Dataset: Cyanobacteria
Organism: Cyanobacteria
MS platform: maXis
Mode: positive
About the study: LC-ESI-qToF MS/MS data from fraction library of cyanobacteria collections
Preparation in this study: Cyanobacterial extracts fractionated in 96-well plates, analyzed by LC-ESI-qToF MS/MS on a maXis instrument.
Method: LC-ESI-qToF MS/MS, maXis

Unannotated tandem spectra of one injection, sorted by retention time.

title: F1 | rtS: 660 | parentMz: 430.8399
m/z|relative abundance
90.974|4
127.149|4
141.163|5
149.023|28
149.060|4
158.963|17
184.890|5
197.985|5
226.951|100
227.957|4
249.041|4
259.042|5
275.166|4
294.941|4
415.258|9
428.260|4
429.265|12
429.319|24

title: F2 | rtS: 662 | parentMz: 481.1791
m/z|relative abundance
175.955|13
184.112|16
209.042|13
228.227|14
282.319|14
285.298|13
289.178|14
296.903|15
305.817|21
312.085|13
342.306|20
367.695|14
389.824|15
432.873|13
433.333|14
441.298|100
478.799|16
479.272|15

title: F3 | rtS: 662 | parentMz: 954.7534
m/z|relative abundance
158.963|11
173.081|9
226.953|28
365.763|9
395.238|10
455.315|11
456.314|11
488.881|9
520.532|9
522.597|100
523.605|37
524.605|9
524.722|11
728.548|10
750.477|10
816.900|10
851.786|10
954.765|10

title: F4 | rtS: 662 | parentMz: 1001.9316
m/z|relative abundance
216.916|7
221.978|6
226.951|19
227.975|7
388.851|9
420.324|7
430.917|9
494.567|100
495.572|50
549.591|6
663.168|6
698.834|6
702.872|9
770.845|6
822.758|8
867.558|7
909.539|6
998.650|8

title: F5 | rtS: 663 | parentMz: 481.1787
m/z|relative abundance
128.149|14
149.030|20
233.202|13
242.276|16
255.159|14
276.158|13
302.817|14
311.206|16
312.082|21
312.324|13
315.165|14
388.845|13
441.297|100
442.297|37
467.350|14
474.293|16
479.248|24
479.416|15

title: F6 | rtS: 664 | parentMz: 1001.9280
m/z|relative abundance
158.963|9
197.982|9
226.953|23
300.987|11
362.930|10
373.148|10
454.379|9
494.567|100
495.569|41
496.570|11
497.568|8
566.906|9
568.824|9
679.160|10
828.091|8
933.795|10
936.564|8
974.826|9

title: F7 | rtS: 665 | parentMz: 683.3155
m/z|relative abundance
123.095|47
133.089|53
158.966|67
226.954|64
259.933|42
279.149|45
286.326|46
494.567|100
537.306|41
580.467|41
583.045|43
596.544|41
613.333|60
614.339|56
654.420|46
679.573|43
680.938|47
681.353|42

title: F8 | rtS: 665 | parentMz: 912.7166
m/z|relative abundance
226.950|16
265.966|6
362.929|7
377.226|4
467.365|4
494.563|100
495.569|39
496.575|13
518.234|4
546.258|4
554.222|6
555.223|6
556.257|4
598.220|4
706.834|4
909.534|11

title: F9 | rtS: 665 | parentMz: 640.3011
m/z|relative abundance
136.107|100
161.016|63
207.178|58
213.851|69
214.125|56
232.979|58
233.004|56
242.932|60
249.194|57
265.967|57
285.263|60
295.207|57
297.221|58
363.925|61
569.310|88
627.490|57
636.956|68
637.383|79

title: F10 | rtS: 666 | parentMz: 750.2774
m/z|relative abundance
693.139|4
709.165|100
710.167|44
711.165|47
712.159|21
746.618|6
747.625|5

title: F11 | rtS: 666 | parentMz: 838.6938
m/z|relative abundance
158.916|25
226.883|100
228.888|14
243.866|9
265.894|10
320.773|9
362.817|15
430.789|13
431.785|12
462.107|9
472.781|9
498.745|12
542.231|9
566.712|26
634.258|10
634.686|19
702.650|33
771.246|15

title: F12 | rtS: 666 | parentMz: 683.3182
m/z|relative abundance
129.950|30
147.082|25
158.916|33
185.018|27
203.041|29
226.816|30
226.883|100
230.855|24
252.997|27
257.850|27
306.806|28
332.073|26
338.877|24
400.984|25
597.166|28
613.158|56
663.334|34
681.188|48

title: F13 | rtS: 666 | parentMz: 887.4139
m/z|relative abundance
441.161|16
455.174|100
456.179|31
469.182|18
494.423|26
495.419|20
516.083|21
547.094|36
548.103|15
549.080|13
575.094|39
576.089|27
606.068|13
607.073|24
609.078|14
826.279|21
883.236|16
885.289|50

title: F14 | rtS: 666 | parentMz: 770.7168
m/z|relative abundance
158.915|27
226.882|100
296.905|12
362.814|21
367.075|11
430.784|43
445.130|14
470.771|15
494.405|13
498.745|49
543.093|11
545.912|11
566.719|41
634.683|20
685.158|12
702.660|37
762.593|12
767.287|16

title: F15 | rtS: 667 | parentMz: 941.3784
m/z|relative abundance
158.915|16
226.882|44
362.818|18
438.366|34
494.415|100
495.419|34
497.422|16
499.057|13
508.420|19
509.432|16
522.439|43
523.445|36
539.048|13
566.717|13
585.067|22
626.061|26
644.093|13
770.641|16

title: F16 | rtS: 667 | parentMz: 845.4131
m/z|relative abundance
200.830|30
226.815|44
362.705|59
446.951|100
447.946|78
460.954|61
461.963|64
488.965|32
489.968|34
494.272|34
532.918|27
546.940|34
547.952|74
548.948|58
576.931|28
644.958|27
828.084|30
842.992|29

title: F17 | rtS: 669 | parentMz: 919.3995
m/z|relative abundance
226.815|41
447.956|36
475.964|36
476.974|58
490.947|46
503.940|40
505.964|83
506.967|68
517.918|80
533.938|44
534.925|41
562.930|82
563.936|43
577.938|100
621.902|50
632.880|36
650.885|63
651.899|35

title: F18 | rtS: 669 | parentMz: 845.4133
m/z|relative abundance
226.816|57
287.782|22
438.241|24
446.946|97
447.958|22
460.955|65
461.964|93
462.964|100
547.945|68
548.942|36
549.944|25
576.929|26
577.932|22
644.958|26
782.175|23
828.059|30
841.974|27
842.996|33

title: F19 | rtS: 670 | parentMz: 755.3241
m/z|relative abundance
226.814|4
694.932|6
709.957|37
710.952|100
711.952|53
712.956|18
751.943|6

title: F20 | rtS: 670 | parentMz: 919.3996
m/z|relative abundance
476.978|46
490.949|97
503.946|56
505.962|72
506.962|46
517.918|43
518.966|53
534.946|43
535.917|58
535.950|49
548.917|74
562.925|100
563.930|53
577.942|99
578.953|69
590.906|61
621.908|75
650.888|40

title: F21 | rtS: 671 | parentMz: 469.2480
m/z|relative abundance
129.909|83
133.899|51
164.920|51
226.970|52
265.804|100
268.798|47
268.821|55
283.000|51
312.143|53
373.143|55
399.011|47
405.708|48
466.080|46
466.253|89
466.536|53
467.029|70
467.103|72
467.246|70

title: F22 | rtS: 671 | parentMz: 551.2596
m/z|relative abundance
130.082|11
250.900|9
283.151|9
288.952|7
362.958|10
440.949|26
464.237|8
475.018|13
476.016|10
480.966|10
496.979|100
497.984|24
498.985|8
508.238|56
509.245|19
510.247|17
531.065|7
548.061|10

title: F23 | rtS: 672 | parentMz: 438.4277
m/z|relative abundance
142.947|46
148.890|46
156.036|52
214.128|98
226.231|47
228.099|56
242.140|62
304.785|48
314.969|58
332.381|47
335.701|59
348.970|95
366.986|48
369.984|49
370.945|47
434.975|75
435.951|100
436.914|60

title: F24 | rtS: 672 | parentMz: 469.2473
m/z|relative abundance
170.903|19
172.021|21
226.819|58
265.801|100
268.805|20
270.985|22
300.921|19
328.986|20
336.726|18
370.991|19
412.986|20
427.020|20
462.044|24
466.250|42
466.921|20
466.967|39
467.211|26
467.259|22

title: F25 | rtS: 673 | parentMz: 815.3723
m/z|relative abundance
132.906|28
150.039|49
158.869|28
200.829|47
226.815|100
351.723|28
362.711|48
381.122|30
405.724|28
430.660|53
486.935|26
510.531|27
708.969|28
727.981|28
812.052|35
812.570|29
813.146|43
813.330|27

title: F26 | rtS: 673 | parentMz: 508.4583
m/z|relative abundance
129.910|14
172.011|19
242.137|17
256.111|65
257.107|12
284.125|32
285.126|12
299.815|20
317.817|18
319.814|14
403.199|14
420.961|17
436.964|21
441.031|13
442.033|30
469.050|100
470.051|20
506.260|20

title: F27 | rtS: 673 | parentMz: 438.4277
m/z|relative abundance
169.986|94
172.917|77
174.966|68
185.007|91
212.109|68
214.247|70
242.124|70
242.145|94
256.147|100
259.964|70
270.991|81
286.984|81
306.712|85
307.315|70
335.920|72
405.968|72
434.850|83
434.950|81

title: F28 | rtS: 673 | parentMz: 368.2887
m/z|relative abundance
129.912|21
186.949|35
226.991|17
252.722|19
258.970|17
272.907|18
282.144|100
283.150|42
296.156|31
300.805|27
300.921|20
308.148|22
312.150|27
324.141|20
326.146|72
327.006|22
343.418|17
348.848|17

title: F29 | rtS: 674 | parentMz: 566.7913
m/z|relative abundance
122.021|9
158.870|45
175.053|12
226.815|100
228.827|10
265.798|10
294.763|44
295.756|9
301.038|10
362.707|83
430.652|43
448.265|9
510.243|13
563.069|10
564.010|11
565.040|23
565.259|10
565.289|15

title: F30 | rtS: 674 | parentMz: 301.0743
m/z|relative abundance
108.032|32
163.892|39
184.781|100
221.226|21
232.844|37
252.724|34
258.730|40
284.002|47
298.970|38
299.001|66

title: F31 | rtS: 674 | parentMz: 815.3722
m/z|relative abundance
164.920|34
200.824|28
226.814|100
294.768|32
362.709|36
368.964|27
424.917|31
477.011|29
505.074|29
515.582|28
540.580|28
564.533|31
583.538|33
678.488|55
744.418|32
770.597|43
813.036|31
813.092|29

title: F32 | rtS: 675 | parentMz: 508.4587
m/z|relative abundance
226.886|22
256.186|65
265.884|20
284.210|35
299.906|34
301.905|18
317.915|39
319.910|21
354.266|22
437.111|35
441.165|30
442.170|24
468.044|26
469.188|100
470.049|22
470.189|40
503.184|18
506.406|27

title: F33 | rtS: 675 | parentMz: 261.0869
m/z|relative abundance
134.924|29
259.003|34
259.033|100
259.099|39
259.138|25
259.208|24

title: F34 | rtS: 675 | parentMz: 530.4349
m/z|relative abundance
139.040|23
140.042|30
149.057|26
156.964|29
158.919|47
226.883|100
227.081|32
341.261|36
363.056|49
457.165|26
464.500|25
479.269|24
498.682|38
527.143|25
527.291|26
527.403|38
528.284|24
528.394|53

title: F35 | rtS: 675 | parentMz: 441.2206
m/z|relative abundance
171.064|7
203.065|12
214.898|7
248.060|7
304.880|6
306.801|7
371.062|7
380.243|6
401.166|7
421.165|6
424.213|6
438.110|18
438.372|100
439.096|10
439.215|12
439.374|59
439.429|9
441.225|7

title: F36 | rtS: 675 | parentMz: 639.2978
m/z|relative abundance
136.069|36
164.962|34
199.027|30
214.057|32
226.886|46
226.916|34
228.895|46
231.032|31
244.989|36
252.101|34
265.872|32
302.086|30
375.077|35
553.140|44
569.142|100
570.142|47
571.157|38
620.481|48

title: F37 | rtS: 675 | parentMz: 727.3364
m/z|relative abundance
200.893|49
226.881|100
283.106|50
320.773|52
426.974|49
469.190|52
491.906|58
499.153|73
557.198|49
594.741|53
657.163|60
660.220|53
679.232|74
685.226|68
686.242|96
724.660|48
725.176|59
725.249|53

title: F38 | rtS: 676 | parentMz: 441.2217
m/z|relative abundance
125.017|4
214.210|6
225.034|5
226.185|4
226.890|5
228.164|4
275.028|5
306.818|4
315.060|5
396.991|5
406.098|9
438.373|100
438.511|4
438.659|4
439.212|5
439.374|38
439.428|4

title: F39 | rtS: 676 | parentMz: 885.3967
m/z|relative abundance
226.884|100
265.884|31
362.817|31
438.368|40
439.385|39
441.165|41
442.161|35
469.188|58
494.419|46
522.445|35
541.678|38
547.071|75
548.116|44
608.073|35
609.089|31
825.283|61
826.284|72
828.309|40

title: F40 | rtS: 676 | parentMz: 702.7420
m/z|relative abundance
90.040|10
123.071|10
158.917|35
226.883|100
265.885|9
269.783|9
345.053|23
362.817|36
401.111|13
401.815|11
430.786|74
469.789|10
498.752|13
499.757|11
634.685|14
699.367|13
700.760|10
701.176|18

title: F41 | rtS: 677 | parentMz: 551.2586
m/z|relative abundance
115.080|13
226.884|8
231.125|8
254.212|14
282.228|19
285.209|10
332.075|8
449.906|9
481.115|13
483.797|9
504.086|9
505.177|8
508.392|100
509.400|38
510.413|15
541.187|9
548.148|9
548.470|9

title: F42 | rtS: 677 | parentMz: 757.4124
m/z|relative abundance
122.056|9
164.969|9
216.859|17
226.885|28
387.094|10
430.786|12
479.125|10
490.226|10
494.428|11
550.770|11
696.146|12
697.141|9
711.173|15
712.170|100
713.171|70
714.176|25
755.233|27
755.334|9

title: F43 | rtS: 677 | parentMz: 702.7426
m/z|relative abundance
158.868|33
226.815|83
237.726|7
256.955|9
265.816|8
288.935|7
344.955|13
362.710|36
430.655|100
431.657|16
432.653|9
447.074|10
498.603|33
566.544|26
634.499|10
639.021|8
698.954|8
700.972|13

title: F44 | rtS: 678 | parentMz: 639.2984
m/z|relative abundance
197.857|45
226.811|100
227.816|39
231.952|39
265.794|42
281.733|42
296.858|38
311.106|50
370.940|37
402.703|42
410.039|42
430.653|38
441.388|43
472.904|42
479.129|42
568.971|99
605.120|37
637.007|39

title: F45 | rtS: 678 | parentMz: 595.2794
m/z|relative abundance
140.001|35
147.918|43
184.778|66
226.816|100
252.720|71
254.129|61
320.675|32
362.711|93
446.477|29
450.961|31
489.999|31
492.259|45
524.972|56
525.977|44
550.263|31
553.122|54
592.482|33
593.004|89

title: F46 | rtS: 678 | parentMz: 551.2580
m/z|relative abundance
109.033|14
122.021|15
209.993|20
279.816|16
282.142|19
329.135|15
374.975|14
408.896|14
424.958|18
426.518|14
465.020|14
480.965|30
481.975|23
508.239|100
509.241|41
518.984|15
528.880|14
549.256|26

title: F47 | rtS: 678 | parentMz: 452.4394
m/z|relative abundance
148.941|70
187.930|59
197.005|51
209.979|51
226.117|50
230.113|65
240.134|61
241.125|53
243.143|49
252.728|65
254.135|68
314.965|61
365.941|64
386.774|51
413.029|100
418.991|51
449.013|70
449.924|54

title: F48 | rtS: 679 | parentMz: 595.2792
m/z|relative abundance
158.866|50
172.979|44
200.837|46
201.046|45
226.815|58
238.813|41
270.146|39
282.140|46
294.762|46
307.855|42
362.704|72
408.782|39
508.971|39
524.970|100
525.974|63
526.964|41
551.013|46
553.097|50

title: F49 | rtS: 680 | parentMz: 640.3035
m/z|relative abundance
126.958|41
136.026|43
200.831|39
226.813|100
257.090|39
283.093|38
286.973|44
301.099|39
317.001|41
336.750|46
371.948|50
374.042|45
540.578|45
568.968|95
623.154|38
637.018|47
638.109|56
638.218|46

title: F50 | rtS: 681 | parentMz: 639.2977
m/z|relative abundance
130.124|44
158.913|84
197.914|43
226.883|58
233.910|40
245.048|40
265.880|53
268.901|43
312.201|37
430.220|40
432.796|47
439.002|38
553.127|56
555.200|48
569.141|100
618.419|40
635.267|44
637.240|56

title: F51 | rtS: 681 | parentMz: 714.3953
m/z|relative abundance
107.934|57
129.946|41
158.918|46
226.881|100
265.886|42
294.856|40
314.269|47
391.074|44
430.788|40
447.768|39
469.794|42
494.408|60
628.719|41
646.799|44
711.149|56
711.214|85
712.209|74
712.284|53

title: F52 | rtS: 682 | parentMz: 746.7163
m/z|relative abundance
693.140|9
709.168|100
710.171|26
711.168|14

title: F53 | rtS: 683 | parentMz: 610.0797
m/z|relative abundance
200.835|13
220.950|38
238.949|19
266.843|18
280.881|40
281.882|21
283.159|13
298.883|22
354.858|100
355.859|34
356.855|45
362.715|16
400.741|14
414.780|22
488.776|13
520.269|15
576.783|22
608.310|23

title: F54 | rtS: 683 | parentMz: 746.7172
m/z|relative abundance
692.929|6
708.955|100
709.955|28
710.949|14

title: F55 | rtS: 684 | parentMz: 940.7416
m/z|relative abundance
158.865|11
226.815|47
362.710|12
379.705|9
430.656|9
494.270|100
495.271|59
496.271|10
497.273|9
498.608|16
498.905|9
508.268|10
522.286|35
523.281|12
702.445|10
770.372|10
896.987|10
936.974|9

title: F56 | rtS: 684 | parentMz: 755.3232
m/z|relative abundance
226.813|10
362.705|5
694.924|6
708.970|5
709.958|55
710.955|100
711.955|75
712.955|21
750.948|4
751.956|4
753.033|4

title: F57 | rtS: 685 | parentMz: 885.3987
m/z|relative abundance
226.882|31
441.166|20
442.172|16
452.377|17
487.582|11
522.445|15
523.446|16
547.107|28
548.105|13
575.090|29
576.094|23
609.075|15
825.286|100
826.289|57
827.285|25
828.291|12
853.259|11
882.363|15

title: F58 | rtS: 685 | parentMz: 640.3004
m/z|relative abundance
122.062|100
226.883|75
255.168|31
265.884|32
283.178|32
297.246|34
327.237|32
362.825|42
369.111|32
373.021|33
430.721|35
522.397|31
523.188|35
540.178|47
573.351|37
636.215|38
638.022|50
638.159|32

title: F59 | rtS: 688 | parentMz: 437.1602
m/z|relative abundance
153.018|58
159.116|51
184.886|56
193.085|66
214.248|58
252.873|52
265.966|57
297.103|54
312.293|53
314.841|68
320.870|53
352.286|51
371.100|48
371.169|60
406.222|65
434.246|51
435.235|100
435.304|73

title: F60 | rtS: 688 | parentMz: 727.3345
m/z|relative abundance
172.117|63
184.883|64
226.949|81
233.164|60
309.279|79
320.861|100
386.187|65
388.894|69
456.841|82
509.379|78
626.184|59
657.370|66
661.438|61
685.442|70
686.451|79
725.420|60
725.528|80
725.603|65
